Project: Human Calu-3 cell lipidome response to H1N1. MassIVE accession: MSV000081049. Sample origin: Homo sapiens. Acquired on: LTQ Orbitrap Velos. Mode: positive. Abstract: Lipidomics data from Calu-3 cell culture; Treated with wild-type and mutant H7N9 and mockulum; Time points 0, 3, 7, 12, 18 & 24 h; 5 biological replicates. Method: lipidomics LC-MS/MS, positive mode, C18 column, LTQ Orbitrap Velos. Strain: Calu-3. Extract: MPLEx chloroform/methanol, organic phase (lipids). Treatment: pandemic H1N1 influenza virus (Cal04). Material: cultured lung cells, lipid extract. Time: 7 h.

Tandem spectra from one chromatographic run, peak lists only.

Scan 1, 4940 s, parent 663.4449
* 663.453 -> 2.0
* 607.382 -> 17.5
* 551.320 -> 69.1
* 495.259 -> 100.0
* 439.197 -> 12.9

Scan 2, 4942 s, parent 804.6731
* 787.679 -> 8.3
* 786.568 -> 10.6
* 769.813 -> 4.8
* 761.602 -> 5.2
* 746.644 -> 8.2
* 745.488 -> 7.3
* 744.434 -> 10.9
* 663.486 -> 6.8
* 591.423 -> 9.9
* 183.978 -> 100.0

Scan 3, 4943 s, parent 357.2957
* 348.816 -> 12.6
* 340.144 -> 14.3
* 339.238 -> 100.0
* 299.177 -> 11.2
* 297.114 -> 32.9
* 265.306 -> 11.5
* 245.167 -> 99.2
* 227.224 -> 14.4
* 133.116 -> 19.9
* 114.963 -> 47.5

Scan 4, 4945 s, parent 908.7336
* 891.820 -> 6.5
* 890.251 -> 9.1
* 865.855 -> 6.2
* 850.798 -> 6.7
* 849.718 -> 100.0
* 848.683 -> 42.3
* 725.794 -> 5.7
* 625.522 -> 8.6
* 607.701 -> 10.8
* 184.014 -> 16.6

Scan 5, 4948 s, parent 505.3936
* 489.108 -> 8.7
* 488.307 -> 53.8
* 487.396 -> 100.0
* 462.322 -> 7.1
* 461.248 -> 8.3
* 447.279 -> 17.2
* 446.213 -> 8.6
* 445.301 -> 20.5
* 444.533 -> 7.2
* 417.337 -> 10.9

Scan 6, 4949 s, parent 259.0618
* 244.192 -> 17.4
* 242.256 -> 23.7
* 241.197 -> 100.0
* 240.200 -> 9.7
* 231.138 -> 17.7
* 222.948 -> 9.1
* 217.133 -> 65.1
* 199.198 -> 42.6
* 159.087 -> 14.6
* 149.167 -> 9.3

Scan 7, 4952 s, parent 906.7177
* 906.727 -> 2.7
* 847.641 -> 15.2
* 723.652 -> 6.1
* 701.669 -> 7.3
* 184.071 -> 100.0
* 146.980 -> 14.2
* 124.998 -> 2.4

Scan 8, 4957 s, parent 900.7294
* 883.851 -> 34.7
* 883.059 -> 32.3
* 882.247 -> 24.1
* 865.928 -> 9.6
* 842.729 -> 16.1
* 841.726 -> 66.3
* 839.882 -> 9.6
* 603.618 -> 16.5
* 601.687 -> 35.0
* 183.990 -> 100.0

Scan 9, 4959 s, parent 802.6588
* 802.666 -> 42.0
* 784.539 -> 8.4
* 760.666 -> 3.3
* 759.413 -> 4.3
* 742.643 -> 3.6
* 606.249 -> 3.3
* 573.609 -> 3.4
* 546.549 -> 3.1
* 524.469 -> 3.2
* 184.040 -> 100.0

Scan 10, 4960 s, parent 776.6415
* 759.561 -> 12.9
* 758.592 -> 24.9
* 744.543 -> 8.8
* 733.685 -> 16.0
* 718.541 -> 7.2
* 717.379 -> 10.1
* 591.604 -> 13.9
* 353.259 -> 5.7
* 185.090 -> 7.0
* 184.003 -> 100.0

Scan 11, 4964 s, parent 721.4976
* 704.440 -> 8.1
* 703.443 -> 29.7
* 694.491 -> 6.3
* 677.320 -> 11.2
* 663.558 -> 14.5
* 662.845 -> 10.6
* 661.327 -> 21.4
* 445.424 -> 6.0
* 185.048 -> 12.2
* 184.028 -> 100.0

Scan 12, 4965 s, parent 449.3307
* 432.180 -> 21.1
* 431.304 -> 100.0
* 407.425 -> 14.2
* 391.055 -> 53.5
* 390.273 -> 17.7
* 389.185 -> 33.3
* 361.307 -> 13.2
* 291.172 -> 11.8
* 290.151 -> 11.5
* 179.043 -> 13.7

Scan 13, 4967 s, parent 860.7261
* 843.825 -> 8.2
* 842.862 -> 13.8
* 842.026 -> 6.8
* 814.703 -> 5.1
* 801.538 -> 9.0
* 799.745 -> 8.2
* 604.361 -> 6.4
* 578.377 -> 5.5
* 185.053 -> 29.3
* 184.116 -> 100.0

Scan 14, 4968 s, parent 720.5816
* 703.622 -> 4.1
* 702.863 -> 7.6
* 702.150 -> 13.9
* 676.362 -> 3.5
* 661.923 -> 4.9
* 660.340 -> 6.5
* 594.508 -> 7.3
* 574.601 -> 3.6
* 539.047 -> 2.9
* 183.984 -> 100.0

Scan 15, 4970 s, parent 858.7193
* 841.681 -> 5.8
* 840.778 -> 2.9
* 798.639 -> 2.4
* 184.969 -> 2.9
* 184.010 -> 100.0

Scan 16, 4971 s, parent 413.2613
* 396.364 -> 5.1
* 395.299 -> 26.8
* 371.068 -> 7.0
* 355.059 -> 9.6
* 354.193 -> 6.0
* 353.149 -> 12.0
* 301.137 -> 100.0
* 269.328 -> 5.3
* 255.260 -> 3.9
* 188.978 -> 4.6

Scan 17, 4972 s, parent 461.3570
* 461.362 -> 10.1
* 459.183 -> 20.5
* 224.976 -> 19.1
* 223.975 -> 25.1
* 222.973 -> 100.0
* 205.962 -> 8.8
* 179.024 -> 28.9
* 149.021 -> 45.8
* 137.999 -> 22.4
* 97.100 -> 8.3

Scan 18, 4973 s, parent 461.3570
* 452.359 -> 36.8
* 444.261 -> 45.5
* 443.335 -> 100.0
* 419.195 -> 16.4
* 405.264 -> 23.2
* 403.166 -> 90.6
* 401.151 -> 75.7
* 303.165 -> 42.6
* 289.196 -> 22.1
* 155.095 -> 16.7

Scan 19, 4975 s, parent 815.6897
* 798.686 -> 41.9
* 797.757 -> 89.0
* 785.101 -> 21.9
* 771.934 -> 17.1
* 756.588 -> 44.3
* 755.426 -> 38.4
* 741.493 -> 17.3
* 643.507 -> 16.9
* 559.397 -> 24.1
* 184.024 -> 100.0

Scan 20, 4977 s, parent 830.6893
* 812.660 -> 5.5
* 771.709 -> 4.4
* 770.629 -> 2.1
* 689.869 -> 3.9
* 574.957 -> 2.7
* 184.040 -> 100.0

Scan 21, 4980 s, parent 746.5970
* 729.572 -> 7.8
* 728.636 -> 6.1
* 727.814 -> 4.6
* 703.561 -> 5.5
* 688.581 -> 2.8
* 687.616 -> 2.4
* 686.533 -> 2.5
* 605.530 -> 22.9
* 547.454 -> 7.3
* 183.987 -> 100.0

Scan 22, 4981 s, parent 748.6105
* 731.609 -> 7.2
* 730.650 -> 10.3
* 689.844 -> 3.7
* 688.712 -> 5.8
* 607.543 -> 4.3
* 563.595 -> 6.8
* 385.271 -> 4.9
* 364.275 -> 11.4
* 184.994 -> 5.7
* 183.992 -> 100.0

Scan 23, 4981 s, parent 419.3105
* 361.166 -> 10.2
* 360.834 -> 35.3
* 318.964 -> 11.2
* 275.969 -> 12.4
* 205.966 -> 9.8
* 149.021 -> 100.0
* 135.115 -> 7.4
* 135.079 -> 25.7
* 109.100 -> 12.7
* 95.085 -> 9.2

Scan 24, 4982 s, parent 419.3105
* 402.270 -> 15.6
* 401.369 -> 35.2
* 361.110 -> 6.8
* 360.121 -> 5.6
* 359.158 -> 12.7
* 293.204 -> 34.2
* 275.074 -> 100.0
* 149.001 -> 17.8
* 127.083 -> 45.7
* 85.029 -> 7.7

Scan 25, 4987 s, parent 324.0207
* 307.178 -> 11.0
* 306.213 -> 21.7
* 305.218 -> 11.1
* 281.200 -> 4.1
* 264.949 -> 63.7
* 263.992 -> 100.0
* 263.190 -> 6.1
* 247.264 -> 3.2
* 180.058 -> 3.3
* 139.128 -> 3.5

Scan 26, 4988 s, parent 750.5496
* 400.991 -> 11.0
* 399.991 -> 4.9
* 398.988 -> 4.7
* 387.284 -> 3.5
* 186.075 -> 6.4
* 185.074 -> 19.9
* 184.071 -> 100.0

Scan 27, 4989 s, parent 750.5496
* 733.632 -> 23.9
* 732.641 -> 44.3
* 693.006 -> 12.0
* 692.049 -> 65.0
* 690.490 -> 24.0
* 390.220 -> 33.3
* 387.252 -> 16.8
* 364.283 -> 26.0
* 185.010 -> 21.1
* 183.993 -> 100.0

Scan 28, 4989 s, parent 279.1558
* 222.973 -> 25.6
* 219.039 -> 49.3
* 218.905 -> 22.9
* 207.971 -> 42.6
* 206.971 -> 24.6
* 205.972 -> 29.2
* 201.043 -> 71.5
* 149.021 -> 100.0
* 109.100 -> 20.6
* 95.084 -> 33.4

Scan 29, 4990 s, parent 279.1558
* 269.721 -> 8.8
* 261.177 -> 100.0
* 243.296 -> 13.6
* 236.989 -> 9.9
* 233.125 -> 9.1
* 221.215 -> 22.0
* 219.147 -> 25.3
* 205.104 -> 21.4
* 181.167 -> 7.2
* 166.955 -> 17.9

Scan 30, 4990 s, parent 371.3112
* 355.065 -> 42.0
* 285.902 -> 15.1
* 285.006 -> 37.7
* 195.033 -> 100.0
* 147.063 -> 17.2
* 133.084 -> 28.7
* 129.053 -> 91.7
* 111.043 -> 80.6
* 104.991 -> 18.0
* 101.058 -> 26.2
